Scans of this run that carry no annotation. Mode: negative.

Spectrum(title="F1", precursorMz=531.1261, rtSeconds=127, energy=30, data=[(191.056,100)])

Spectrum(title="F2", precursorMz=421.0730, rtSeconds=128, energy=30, data=[(201.016,100),(179.035,31),(135.043,19)])

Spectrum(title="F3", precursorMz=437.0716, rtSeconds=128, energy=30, data=[(391.065,100),(201.017,56),(179.034,16),(207.053,16)])

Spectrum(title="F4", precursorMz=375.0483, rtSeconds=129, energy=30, data=[(177.019,100),(201.014,16)])

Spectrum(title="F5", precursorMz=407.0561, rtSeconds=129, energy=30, data=[(177.018,100),(119.332,32)])

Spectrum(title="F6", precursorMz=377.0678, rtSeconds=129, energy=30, data=[(177.019,100),(135.045,40),(179.034,39),(221.052,15)])

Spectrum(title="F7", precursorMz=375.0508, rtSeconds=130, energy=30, data=[(177.019,100),(157.028,17),(179.035,7)])

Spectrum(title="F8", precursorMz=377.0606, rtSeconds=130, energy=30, data=[(179.034,100),(135.045,64)])

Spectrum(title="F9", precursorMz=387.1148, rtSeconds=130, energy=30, data=[(164.078,100)])

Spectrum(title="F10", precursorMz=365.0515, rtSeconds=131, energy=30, data=[(188.012,100)])

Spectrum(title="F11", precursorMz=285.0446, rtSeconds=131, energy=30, data=[(119.050,100)])

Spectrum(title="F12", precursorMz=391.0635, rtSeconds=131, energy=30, data=[(135.042,100)])

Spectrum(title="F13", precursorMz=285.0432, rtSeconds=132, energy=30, data=[(119.050,100)])

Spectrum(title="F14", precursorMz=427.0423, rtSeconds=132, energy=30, data=[(391.063,100)])

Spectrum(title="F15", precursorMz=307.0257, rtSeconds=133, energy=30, data=[(119.050,100),(161.027,41),(262.779,34)])

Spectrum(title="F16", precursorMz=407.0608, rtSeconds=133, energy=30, data=[(207.053,100)])

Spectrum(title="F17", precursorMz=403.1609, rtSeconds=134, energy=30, data=[(403.160,100),(163.075,73),(149.097,71),(161.096,56),(181.053,34),(304.275,29)])

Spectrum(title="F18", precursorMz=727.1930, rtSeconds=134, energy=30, data=[(303.070,100),(175.024,73),(199.029,59),(249.056,54),(623.153,53)])

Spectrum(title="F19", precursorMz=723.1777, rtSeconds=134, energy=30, data=[(353.086,100),(173.044,99),(343.072,19)])

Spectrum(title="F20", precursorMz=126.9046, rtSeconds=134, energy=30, data=[(126.904,100)])

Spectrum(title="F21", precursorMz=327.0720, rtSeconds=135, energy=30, data=[(135.044,100)])

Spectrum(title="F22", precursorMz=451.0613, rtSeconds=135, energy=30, data=[(207.050,100),(110.958,28)])

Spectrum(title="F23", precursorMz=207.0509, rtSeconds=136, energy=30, data=[(108.022,100)])

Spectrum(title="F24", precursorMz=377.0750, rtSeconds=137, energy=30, data=[(177.020,100)])

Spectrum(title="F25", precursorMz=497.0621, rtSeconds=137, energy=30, data=[(343.031,100)])

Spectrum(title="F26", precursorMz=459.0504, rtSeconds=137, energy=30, data=[(207.048,100)])

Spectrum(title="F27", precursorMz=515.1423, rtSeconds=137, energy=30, data=[(173.046,100)])

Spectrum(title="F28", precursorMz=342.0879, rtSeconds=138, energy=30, data=[(134.047,100)])

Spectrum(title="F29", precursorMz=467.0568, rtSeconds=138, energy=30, data=[(207.052,100)])

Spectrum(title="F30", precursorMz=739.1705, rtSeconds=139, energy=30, data=[(207.050,100),(369.086,19),(204.669,7),(690.563,7)])

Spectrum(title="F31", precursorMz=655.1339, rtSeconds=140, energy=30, data=[(207.051,100),(120.995,74)])

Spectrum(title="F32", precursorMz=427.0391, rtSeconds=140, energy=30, data=[(391.062,100)])

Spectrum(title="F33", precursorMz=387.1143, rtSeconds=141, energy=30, data=[(291.818,100)])

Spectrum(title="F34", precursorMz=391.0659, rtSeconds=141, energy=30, data=[(311.234,100)])

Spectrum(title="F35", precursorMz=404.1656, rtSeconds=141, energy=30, data=[(251.452,100)])

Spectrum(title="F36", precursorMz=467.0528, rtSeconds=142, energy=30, data=[(207.052,100),(100.688,16)])

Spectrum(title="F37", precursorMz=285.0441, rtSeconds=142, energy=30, data=[(119.050,100),(120.996,34),(109.031,14)])

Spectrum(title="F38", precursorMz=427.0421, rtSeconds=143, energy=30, data=[(391.068,100),(207.053,86),(179.033,48),(201.016,41)])

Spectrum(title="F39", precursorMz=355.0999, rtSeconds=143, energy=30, data=[(149.059,100),(190.759,43),(271.564,29)])

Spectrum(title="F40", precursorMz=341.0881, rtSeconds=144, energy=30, data=[(135.045,100),(161.024,44),(179.034,23)])

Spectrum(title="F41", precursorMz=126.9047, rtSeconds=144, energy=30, data=[(126.904,100)])

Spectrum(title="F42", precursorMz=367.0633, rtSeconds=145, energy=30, data=[(167.038,100)])

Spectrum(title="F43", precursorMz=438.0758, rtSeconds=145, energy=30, data=[(392.069,100)])

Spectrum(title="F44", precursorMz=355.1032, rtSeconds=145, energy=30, data=[(149.060,100)])

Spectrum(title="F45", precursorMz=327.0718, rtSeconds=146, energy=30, data=[(165.041,100)])

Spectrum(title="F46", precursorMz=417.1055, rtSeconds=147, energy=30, data=[(152.011,100),(417.109,29)])

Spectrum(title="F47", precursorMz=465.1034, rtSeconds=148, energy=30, data=[(285.036,100)])

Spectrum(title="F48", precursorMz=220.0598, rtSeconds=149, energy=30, data=[(175.028,100),(176.033,65),(147.033,38)])

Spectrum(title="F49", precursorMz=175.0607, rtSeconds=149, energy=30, data=[(149.301,100)])

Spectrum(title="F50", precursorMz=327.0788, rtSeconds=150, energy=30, data=[(165.039,100),(135.043,87)])

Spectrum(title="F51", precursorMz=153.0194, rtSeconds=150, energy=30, data=[(140.737,100)])

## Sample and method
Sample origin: Ipomoea batatas
Acquired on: Shimadzu LCMS-9030
Preparation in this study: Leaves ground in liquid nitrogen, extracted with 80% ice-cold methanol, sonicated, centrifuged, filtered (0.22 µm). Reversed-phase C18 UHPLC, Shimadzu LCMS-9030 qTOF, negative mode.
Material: leaves
Extract: 80% methanol
Method: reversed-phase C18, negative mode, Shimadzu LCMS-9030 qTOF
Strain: Atacama
Dataset: Metabolomic profiles of sweet potato (Ipomoea batatas) cultivars: Insights into biochemical differences
